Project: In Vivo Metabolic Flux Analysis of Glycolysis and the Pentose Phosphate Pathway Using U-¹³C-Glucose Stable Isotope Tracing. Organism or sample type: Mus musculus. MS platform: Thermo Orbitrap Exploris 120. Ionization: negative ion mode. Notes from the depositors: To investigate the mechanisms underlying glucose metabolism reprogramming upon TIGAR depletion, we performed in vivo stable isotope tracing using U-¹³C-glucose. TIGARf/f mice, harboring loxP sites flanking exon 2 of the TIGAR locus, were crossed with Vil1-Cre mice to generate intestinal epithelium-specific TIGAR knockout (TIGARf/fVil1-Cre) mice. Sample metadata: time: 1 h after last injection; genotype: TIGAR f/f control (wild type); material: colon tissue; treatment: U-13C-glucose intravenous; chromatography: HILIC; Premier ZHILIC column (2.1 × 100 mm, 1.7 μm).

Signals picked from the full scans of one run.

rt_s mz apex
236 306.0201 3.8e5
236 772.9968 2.9e5
236 178.7610 2.6e5
236 373.0104 1.0e6
236 203.0740 4.9e5
236 444.9844 4.3e5
236 891.5262 4.0e5
236 99.0064 3.9e5
237 74.0247 9.8e5
237 280.9786 6.8e5
237 492.9903 6.7e5
237 116.9725 6.4e5
237 932.0266 6.2e5
237 403.0001 4.4e5
237 209.0044 3.9e5
237 649.0093 1.5e6
237 410.9872 6.0e5
237 606.9255 4.4e5
237 282.0572 9.7e5
237 1014.0289 8.8e5
238 574.9935 1.1e6
238 485.0032 6.6e5
238 856.0780 6.2e5
238 427.0187 5.2e5
238 591.0248 3.5e5
238 692.0722 1.6e6
238 774.0753 1.0e6
238 944.0066 5.6e5
238 1026.0096 7.2e5
238 990.0220 3.0e5
238 862.5049 2.5e5
238 904.0087 5.3e5
238 529.0697 3.3e5
238 128.0353 2.5e5
238 606.9388 2.3e5
239 223.0129 3.1e5
239 772.9970 2.2e5
239 201.0575 3.2e5
239 378.1041 2.9e5
239 1026.5113 1.9e5
239 259.0911 8.4e5
239 862.0041 4.6e5
239 914.9862 3.7e5
239 955.9875 3.4e5
239 423.1120 2.1e5
239 1037.9907 2.2e5
239 833.4844 1.8e5
240 832.9829 4.1e5
240 873.9847 3.3e5
240 120.0316 2.4e5
240 390.0006 3.6e5
240 956.4894 2.4e5
240 750.9801 2.3e5
240 370.0165 1.9e5
240 567.0062 1.3e6
240 112.0516 1.0e6
240 813.0150 7.4e5
240 135.0299 5.5e5
240 740.0030 3.9e5
240 926.9666 3.9e5
240 1008.9689 3.2e5
240 780.0007 2.9e5
240 472.0037 2.5e5
240 732.0155 2.5e5
240 320.9970 2.2e5
240 967.9682 1.7e5
241 554.0070 3.1e5
241 844.9640 2.6e5
241 718.0129 2.3e5
241 119.0170 7.9e5
241 791.9815 4.2e5
241 672.9707 3.4e5
241 307.9975 3.2e5
241 836.9763 2.7e5
241 92.0345 2.2e5
241 1000.9821 1.9e5
241 143.9914 7.4e5
241 85.0043 5.4e5
241 201.0255 3.6e5
241 918.9792 2.0e5
241 341.1088 7.1e5
241 108.0124 4.6e5
241 179.0560 3.6e5
241 600.0310 2.0e5
242 181.0289 1.5e6
242 276.0701 2.2e5
242 335.1477 2.2e5
242 217.0330 1.9e5
242 253.1445 1.8e5
242 119.0170 1.1e6
242 203.0286 1.0e6
242 88.0404 5.9e5
242 235.9737 3.6e5
242 546.2529 2.7e5
242 436.0248 2.5e5
242 85.0295 2.5e5
242 354.0216 2.3e5
242 89.0244 1.1e6
242 190.0155 5.9e5
242 208.1190 3.3e5
242 172.9579 3.2e5
242 196.9943 2.9e5
242 249.0527 2.6e5
242 754.9734 2.6e5
242 178.9838 2.5e5
242 108.0125 1.4e6
242 143.9915 5.5e5
242 129.0194 4.4e5
243 518.0279 2.3e5
243 787.9983 1.7e5
243 75.0088 4.7e5
243 116.9286 6.2e5
243 119.9761 1.7e5
244 103.0037 3.4e5
244 124.0074 5.9e5
244 174.0408 2.5e5
244 298.1296 1.7e5
244 172.9579 4.3e5
244 146.9660 1.3e6
245 89.0244 1.0e6
245 142.9986 3.1e5
245 590.9675 1.9e5
246 172.9579 5.5e5
246 241.0929 1.8e5
246 232.9247 4.5e5
246 175.0248 2.0e5
246 378.1042 1.8e5
247 89.0244 1.1e6
247 142.9986 4.8e5
247 158.9391 3.7e5
247 117.9287 2.4e5
247 220.0075 8.5e5
247 118.0510 5.4e5
247 173.0091 3.8e5
247 236.9528 2.7e5
247 172.9579 7.0e5
247 88.0404 3.9e5
247 175.0248 3.5e5
248 154.9474 9.3e5
248 143.9915 4.5e5
248 116.9725 4.4e5
248 128.0353 1.8e5
248 194.9058 1.4e6
248 272.8832 3.0e5
248 174.0408 1.9e5
248 103.0037 4.6e5
248 195.9058 2.2e5
249 85.0043 6.3e5
249 175.0247 4.3e5
249 118.0510 4.1e5
249 71.0139 1.8e5
249 172.9579 5.5e5
249 89.0244 9.8e5
249 112.0517 8.8e5
249 85.0043 3.0e5
250 194.9058 1.4e6
250 175.0248 6.5e5
250 198.0496 2.4e5
250 116.0466 2.0e5
250 143.9914 4.4e5
251 85.0043 3.4e5
251 175.0248 9.1e5
251 116.9725 4.2e5
251 142.9986 4.7e5
251 115.0037 3.0e5
251 168.9894 2.2e5
252 173.0091 4.5e5
252 89.0244 9.4e5
252 142.9986 7.0e5
252 191.0197 2.7e5
253 259.0129 8.5e5
253 89.0244 1.1e6
253 172.9580 4.3e5
253 71.0139 3.0e5
254 234.9758 2.7e5
254 165.0404 1.7e5
254 118.0510 3.6e5
254 117.0194 1.9e5
254 89.0244 1.1e6
254 75.0088 9.9e5
254 103.0037 6.5e5
254 128.0353 1.7e5
254 163.0248 3.3e5
254 275.0540 1.9e5
254 196.9943 1.7e5
255 87.0087 3.1e5
255 173.0092 7.8e5
256 118.0510 2.9e5
256 146.9660 5.3e5
256 143.9915 3.2e5
256 116.9725 3.0e5
256 134.8947 2.8e5
256 275.0409 2.7e5
256 116.9286 1.4e6
256 179.0561 1.2e6
256 156.0278 4.2e5
256 133.0143 2.5e5
256 117.9287 1.8e5
257 71.0139 1.2e6
257 239.0773 3.0e5
